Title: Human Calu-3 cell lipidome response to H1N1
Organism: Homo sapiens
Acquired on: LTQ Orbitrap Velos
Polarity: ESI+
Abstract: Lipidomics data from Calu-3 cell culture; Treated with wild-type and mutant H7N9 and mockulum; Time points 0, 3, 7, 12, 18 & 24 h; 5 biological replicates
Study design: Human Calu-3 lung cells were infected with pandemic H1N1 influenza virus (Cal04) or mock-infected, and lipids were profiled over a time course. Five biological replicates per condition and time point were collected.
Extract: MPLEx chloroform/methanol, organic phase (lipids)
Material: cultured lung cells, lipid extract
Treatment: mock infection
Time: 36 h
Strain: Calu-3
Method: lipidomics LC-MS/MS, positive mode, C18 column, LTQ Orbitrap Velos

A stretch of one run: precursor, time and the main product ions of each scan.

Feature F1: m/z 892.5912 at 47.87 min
245.013  35.0
385.044  49.0
481.324  40.1
500.426  100.0
521.214  63.1
528.776  37.1
551.626  33.9
554.515  66.1
574.327  40.1
592.942  43.1
616.417  79.6
628.168  77.6
636.660  70.2
638.323  52.8
640.707  57.9
669.660  64.5
679.494  99.5
709.571  59.9
726.234  40.9
730.536  57.8
757.837  65.1
771.585  44.5
786.902  84.7
832.724  46.7
836.730  86.3
847.220  85.4
874.497  79.0
879.594  47.0

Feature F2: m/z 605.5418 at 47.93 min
245.268  4.1
246.158  3.1
247.196  5.6
265.237  17.3
266.270  10.8
267.297  9.8
273.302  3.6
274.317  8.4
313.277  29.2
314.208  55.5
315.284  28.9
321.318  6.7
322.334  5.6
339.321  3.5
340.242  14.4
341.244  44.9
342.307  100.0
343.310  57.7
531.595  4.5

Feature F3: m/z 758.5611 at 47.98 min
184.053  100.0
185.022  26.3
186.044  11.7
604.656  9.6

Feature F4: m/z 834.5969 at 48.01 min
183.934  11.3
222.125  4.3
235.091  4.0
393.118  4.1
413.187  8.3
505.386  6.9
577.695  18.0
600.812  15.2
649.641  100.0
660.531  22.7
667.803  13.6
675.735  9.8
691.418  3.4
692.494  23.4
720.638  26.9
721.538  14.3
747.343  16.7
775.576  6.9
788.808  6.2
790.935  4.6
798.207  6.2
816.885  17.6
818.298  9.4
821.215  5.0

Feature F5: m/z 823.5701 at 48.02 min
184.101  13.3
298.245  14.4
312.340  18.2
331.405  11.7
405.247  7.1
426.174  31.6
459.399  47.7
461.258  11.7
471.261  46.9
485.481  45.3
533.529  17.4
563.456  14.3
604.449  7.2
725.685  40.2
750.730  16.6
767.414  11.4
788.106  28.8
805.679  100.0
821.361  24.8

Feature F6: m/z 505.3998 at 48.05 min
166.077  7.8
249.231  6.2
265.212  12.4
266.318  100.0
283.132  11.0
431.282  9.3
445.276  8.0
473.224  7.7
488.456  9.2
489.880  7.4

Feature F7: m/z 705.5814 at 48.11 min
184.073  100.0
185.077  26.5
186.077  10.9

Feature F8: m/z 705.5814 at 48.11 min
183.989  100.0
185.013  30.7
186.013  14.4
687.631  16.8

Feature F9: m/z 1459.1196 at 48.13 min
703.627  54.5
756.605  76.6
770.631  8.2
939.644  100.0
940.337  4.4

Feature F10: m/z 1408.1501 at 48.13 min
703.687  74.0
704.645  100.0
705.606  38.2
717.618  3.0
718.619  4.7
886.774  43.8
887.704  71.7
888.630  37.5

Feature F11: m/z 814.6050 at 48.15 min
184.012  23.8
342.411  4.7
508.319  8.4
509.275  4.0
522.640  4.8
548.299  4.1
601.756  4.1
607.917  3.4
627.596  22.9
628.594  20.6
629.574  100.0
716.602  47.1
755.595  10.8
756.532  3.9
796.805  11.0
797.765  4.5
814.598  29.2

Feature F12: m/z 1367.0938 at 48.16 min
664.519  100.0
678.592  8.4
703.578  53.9
717.682  6.0
847.581  77.5
886.784  4.4

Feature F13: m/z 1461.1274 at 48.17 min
703.611  39.9
704.605  45.8
705.669  12.7
717.645  4.0
756.623  54.8
757.605  70.0
758.622  18.0
770.702  6.2
771.716  8.9
939.664  66.9
940.647  100.0
941.624  28.3

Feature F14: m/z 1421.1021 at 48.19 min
664.552  8.9
665.600  4.5
703.614  57.0
717.907  8.3
718.589  78.4
732.610  8.0
756.590  7.9
757.703  3.7
900.798  5.7
901.669  100.0

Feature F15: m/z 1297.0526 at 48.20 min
104.107  29.8
125.000  3.9
184.073  100.0
594.485  26.0

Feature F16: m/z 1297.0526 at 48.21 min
576.389  5.9
577.003  4.2
594.512  100.0
595.934  4.5
608.623  4.7
669.662  3.1
703.684  69.1
704.299  5.6
717.718  6.2
718.479  3.9
777.677  20.7
806.726  25.7
1076.603  4.1
1239.424  3.8

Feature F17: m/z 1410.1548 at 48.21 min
125.000  4.9
184.073  100.0
185.077  22.9
186.077  11.1

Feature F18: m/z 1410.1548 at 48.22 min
686.763  3.5
703.557  22.1
704.677  68.8
705.654  100.0
706.634  74.5
707.710  24.9
718.602  3.1
719.602  4.4
720.740  4.8
886.619  9.1
887.713  33.1
888.723  63.5
889.733  62.5
890.692  34.0

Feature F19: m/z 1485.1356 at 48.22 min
703.686  51.9
704.611  8.8
717.661  3.1
780.610  9.4
781.601  11.4
782.581  74.2
796.646  8.6
963.743  11.5
964.756  19.9
965.644  100.0

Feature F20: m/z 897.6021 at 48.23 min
184.076  22.9
220.045  18.4
283.024  24.9
296.949  48.5
369.430  22.3
570.271  95.9
572.392  22.6
610.277  37.6
614.435  29.5
615.623  42.6
625.774  19.8
628.439  61.8
633.310  51.4
637.724  100.0
655.614  28.5
703.410  26.7
712.503  54.7
747.407  22.2
767.484  31.2
770.526  24.9
799.790  25.7
811.564  19.7
822.690  25.0
837.587  19.7
851.731  20.8
852.888  41.2
873.388  31.7
878.999  16.7

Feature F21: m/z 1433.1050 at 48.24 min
703.608  56.0
717.746  3.3
727.700  3.1
728.646  3.7
729.994  5.4
730.607  72.7
744.615  8.1
913.644  100.0
1081.621  4.7

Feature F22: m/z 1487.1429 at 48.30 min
98.984  3.7
125.000  10.0
184.073  100.0
185.077  11.3

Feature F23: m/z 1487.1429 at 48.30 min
703.618  42.7
704.622  43.0
705.700  11.6
718.736  3.3
782.629  50.3
783.644  70.3
784.632  26.1
796.651  6.1
797.676  9.5
965.639  57.5
966.675  100.0
967.687  31.2

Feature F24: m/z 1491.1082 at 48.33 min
703.554  67.3
704.546  36.5
705.192  5.3
705.808  11.7
710.525  3.8
735.919  8.7
756.591  4.8
770.664  4.9
771.495  3.7
773.555  3.8
785.497  3.7
786.767  9.0
787.984  26.9
788.658  98.0
789.678  75.3
802.489  11.4
887.715  4.4
912.557  3.7
969.799  6.8
970.937  28.4
971.821  100.0
972.772  65.8
1219.546  3.5
1231.375  6.2
1294.210  4.2
1432.245  9.4
1459.826  3.4
1491.095  4.2

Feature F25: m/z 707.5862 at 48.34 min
125.000  3.7
184.073  100.0
185.077  40.6
186.077  41.0
187.081  10.4

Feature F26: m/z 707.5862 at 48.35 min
184.000  100.0
184.957  57.3
185.958  68.6
187.043  21.3
583.620  4.4
609.440  3.1
689.649  16.9

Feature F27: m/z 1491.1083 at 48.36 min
703.659  76.8
704.626  24.6
705.636  12.6
706.714  5.9
707.479  4.2
746.591  6.0
756.586  4.1
757.728  4.8
784.620  6.3
785.655  14.2
786.648  50.0
787.727  50.0
788.618  87.6
789.232  6.6
801.773  4.7
802.726  8.7
879.885  4.7
911.523  4.0
969.048  27.8
969.740  32.8
970.715  68.8
971.806  100.0
1139.565  8.3
1408.201  4.2
1431.269  10.4
1432.156  4.6
1472.060  5.0
1473.177  12.5

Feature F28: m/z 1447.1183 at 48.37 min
685.559  3.6
703.650  55.1
743.578  3.8
744.619  64.9
758.717  8.3
927.644  100.0

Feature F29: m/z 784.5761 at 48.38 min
183.960  100.0
184.968  29.8
186.025  10.7
521.443  7.2
725.550  7.0
766.516  3.1

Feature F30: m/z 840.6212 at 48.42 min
184.003  62.4
311.361  9.6
420.376  11.2
437.315  15.3
451.362  14.1
482.539  7.6
502.710  8.9
528.471  9.2
555.457  8.7
558.341  28.1
561.598  6.7
641.453  15.8
653.825  21.0
655.723  100.0
657.553  30.0
670.388  15.5
672.390  9.4
673.495  8.0
682.702  10.1
722.452  10.9
742.757  13.0
765.878  6.7
766.650  10.2
780.445  37.9
781.548  12.5
805.736  9.9
822.756  44.4
823.886  27.1
